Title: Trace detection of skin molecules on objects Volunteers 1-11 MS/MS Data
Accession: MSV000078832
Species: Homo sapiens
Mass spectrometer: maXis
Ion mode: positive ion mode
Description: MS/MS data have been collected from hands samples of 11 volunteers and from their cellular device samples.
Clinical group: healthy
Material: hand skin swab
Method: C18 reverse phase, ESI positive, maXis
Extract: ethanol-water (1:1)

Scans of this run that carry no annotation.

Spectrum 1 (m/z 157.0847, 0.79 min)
99.669=304
116.317=311
117.938=132
136.484=258
157.082=999

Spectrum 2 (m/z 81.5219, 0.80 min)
75.964=333
78.923=109
79.016=999
79.047=345
79.074=91

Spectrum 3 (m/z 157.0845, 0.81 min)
97.992=198
106.995=208
110.072=193
116.975=193
128.947=208
133.979=338
134.001=130
134.117=53
135.973=256
136.982=212
143.987=251
151.988=101
157.082=999

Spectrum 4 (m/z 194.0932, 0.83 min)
106.908=56
107.958=221
109.960=187
132.955=187
135.053=999
136.080=169
151.951=135
152.066=126
160.099=195
169.975=161
171.957=139
175.986=161

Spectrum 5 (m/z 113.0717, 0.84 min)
86.059=999
87.066=262
95.017=317
97.065=235
113.073=764

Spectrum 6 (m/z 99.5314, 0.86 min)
88.022=999
97.028=904

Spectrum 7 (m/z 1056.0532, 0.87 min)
107.962=390
114.101=449
133.122=372
516.948=271
551.699=423
690.693=178
725.649=186
725.879=212
729.554=152
738.856=110
760.743=313
838.840=229
883.225=313
917.383=423
943.991=999
944.995=914
945.975=254
965.799=203
1014.118=144

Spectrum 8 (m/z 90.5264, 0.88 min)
79.018=367
79.519=418
82.024=180
88.023=999
88.527=238
90.527=55

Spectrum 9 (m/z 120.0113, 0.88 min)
98.002=153
108.537=282
116.531=264
117.507=329
120.009=999

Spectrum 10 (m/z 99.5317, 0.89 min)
79.019=958
88.024=917
97.032=999

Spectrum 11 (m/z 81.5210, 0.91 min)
79.023=999

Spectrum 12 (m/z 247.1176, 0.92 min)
135.051=999
135.121=71
135.941=202
136.054=297
136.951=315
156.023=369
183.931=220
201.052=268
203.019=309
224.937=339
226.155=351
229.141=250
230.214=220
234.142=226
234.805=196
235.110=202

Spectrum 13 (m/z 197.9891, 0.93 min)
124.951=262
135.941=287
140.956=172
157.997=279
158.963=295
170.967=393
174.973=999
175.001=385
175.994=295
176.974=426
177.107=131
187.179=401
188.013=295
188.032=352
188.971=254
192.954=393
192.995=98

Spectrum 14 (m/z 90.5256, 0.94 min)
78.982=235
79.016=555
79.079=240
80.035=130
88.022=999

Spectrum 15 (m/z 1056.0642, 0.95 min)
483.146=151
501.686=161
546.627=30
751.412=206
774.600=146
850.126=115
862.243=120
943.839=151
943.990=999
944.120=85
944.997=141
945.661=60
947.638=151
955.810=90
974.687=161
1037.910=186
1043.723=95

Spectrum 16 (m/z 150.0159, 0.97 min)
80.990=148
109.002=246
117.091=106
121.100=211
126.998=218
131.949=345
132.004=999
134.936=197
146.030=289
150.013=366

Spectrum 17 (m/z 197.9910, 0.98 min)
84.961=320
98.989=282
111.917=305
135.943=412
138.958=374
156.961=290
157.932=259
158.008=458
168.986=412
174.969=999
174.995=412
175.035=145
175.989=351
176.974=397
180.960=259
188.122=519
193.963=130

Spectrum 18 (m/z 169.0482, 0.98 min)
108.954=261
116.030=477
116.998=276
142.067=298
146.035=365
149.952=112
166.059=320
167.091=388
169.048=999

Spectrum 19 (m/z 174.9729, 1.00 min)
104.010=340
110.009=320
152.046=365
156.960=320
158.965=314
174.972=999

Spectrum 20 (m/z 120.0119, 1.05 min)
78.985=255
96.991=225
101.949=330
120.013=999

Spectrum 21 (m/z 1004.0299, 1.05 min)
129.055=344
558.934=327
677.215=327
769.036=379
789.987=362
861.875=258
943.994=999
944.964=267
945.024=224
945.649=172

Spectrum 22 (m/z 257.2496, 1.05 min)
123.113=339
198.933=398
210.910=390
214.944=339
234.933=262
257.250=999

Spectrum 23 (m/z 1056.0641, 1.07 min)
133.117=256
135.050=335
137.103=138
224.260=112
454.084=270
559.029=204
561.128=118
562.009=223
571.079=125
677.987=164
722.912=256
818.401=164
834.720=145
842.899=283
883.886=276
902.132=388
915.815=230
918.032=256
943.995=999
944.085=217
944.995=237
945.050=210
949.659=243
955.780=131
962.808=39
1001.696=230
1018.700=289
1047.962=223

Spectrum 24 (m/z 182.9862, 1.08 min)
97.963=115
97.996=199
102.960=125
113.970=199
115.964=209
125.983=209
126.081=246
133.981=220
141.958=999
141.980=246
143.956=209
159.018=251
159.969=340
161.974=188
170.988=73
173.824=63
181.008=261

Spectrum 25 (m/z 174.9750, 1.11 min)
78.999=174
88.910=43
95.032=348
106.993=195
116.979=311
124.161=239
129.091=304
142.082=384
152.992=304
153.960=297
154.052=311
155.966=203
156.956=319
158.001=326
158.979=319
160.030=145
168.118=65
174.973=999

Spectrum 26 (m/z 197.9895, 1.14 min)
82.024=366
102.972=286
116.004=240
155.150=406
156.055=266
156.957=519
157.967=373
158.969=486
174.972=999
176.966=226
179.995=380
181.086=186
186.098=306
192.978=586

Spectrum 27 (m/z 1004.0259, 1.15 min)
216.999=229
287.706=42
422.805=55
522.119=83
524.927=90
531.702=146
549.188=229
583.009=55
675.979=180
717.975=312
758.133=42
814.718=278
815.950=173
881.959=180
941.818=90
942.453=201
943.996=999
944.993=381
945.004=111
945.417=194
945.998=139
946.169=49
947.405=125
950.033=229
952.714=104
974.594=215

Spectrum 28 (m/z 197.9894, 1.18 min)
85.104=611
90.953=462
116.981=453
128.947=240
132.978=370
137.061=296
137.098=389
139.043=426
153.098=379
153.973=361
155.973=462
156.963=370
157.999=518
158.956=490
165.819=324
168.170=240
169.126=398
170.973=342
174.975=999
175.083=102
176.010=694
176.972=462
178.901=351
179.002=453
180.948=314
181.086=435
192.988=426
194.990=462

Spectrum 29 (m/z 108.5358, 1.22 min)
90.949=376
98.511=999

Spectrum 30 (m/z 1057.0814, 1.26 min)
82.938=91
132.132=98
135.056=141
136.070=183
136.087=169
429.848=120
516.780=120
601.527=81
607.464=21
626.229=95
738.666=102
803.207=137
859.419=155
923.004=106
927.711=67
941.800=32
943.995=999
944.076=176
944.133=127
944.991=155
945.980=102
956.365=91
978.286=95

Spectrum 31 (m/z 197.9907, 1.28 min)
81.088=344
106.989=143
139.035=285
145.891=39
156.963=253
158.002=188
174.972=999
175.973=240
176.956=97
192.987=279

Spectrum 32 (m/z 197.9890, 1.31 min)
105.940=166
106.995=404
128.953=349
145.886=278
146.959=436
156.970=301
156.974=349
158.971=206
162.932=238
173.981=428
174.972=999
175.975=309
176.985=254
180.947=389
192.979=262

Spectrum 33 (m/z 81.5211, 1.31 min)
76.802=191
79.016=999

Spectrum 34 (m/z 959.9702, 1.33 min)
158.968=202
367.284=250
489.911=112
677.827=128
683.898=229
696.953=175
753.786=138
754.736=202
829.814=165
846.529=90
851.629=149
872.035=101
887.858=154
893.967=175
906.624=133
922.007=149
943.632=85
959.966=999

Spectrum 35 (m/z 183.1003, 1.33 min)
97.966=307
101.951=265
113.961=283
113.983=241
119.968=277
124.978=668
125.989=180
126.958=217
130.953=205
133.981=337
140.953=271
141.958=247
142.967=271
143.963=283
143.994=187
151.077=397
159.021=241
159.970=559
160.973=223
161.968=307
161.999=301
163.967=391
167.096=235
179.004=156
179.987=265
183.098=999

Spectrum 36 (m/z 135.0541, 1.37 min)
95.979=106
124.998=72
125.974=87
135.052=999

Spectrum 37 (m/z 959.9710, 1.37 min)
124.858=48
584.056=208
616.556=152
651.863=360
708.112=104
752.012=264
768.717=184
781.657=400
789.976=240
796.591=320
801.713=312
847.948=312
874.768=328
906.917=280
922.001=240
958.007=224
959.962=999

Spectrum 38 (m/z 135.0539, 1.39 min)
81.963=116
97.929=97
101.945=65
107.071=95
111.955=104
114.865=39
121.913=82
127.988=99
132.009=124
135.052=999

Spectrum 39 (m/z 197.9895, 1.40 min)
84.961=142
128.949=108
140.979=391
156.956=297
157.964=270
158.004=243
158.956=250
164.887=40
173.049=243
173.973=257
174.972=999
175.056=223
175.975=169
176.100=324
181.978=270
188.076=338
192.998=243

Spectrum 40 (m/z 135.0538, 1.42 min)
92.933=74
97.988=50
108.040=166
114.102=174
116.975=149
121.089=184
126.045=181
135.052=999
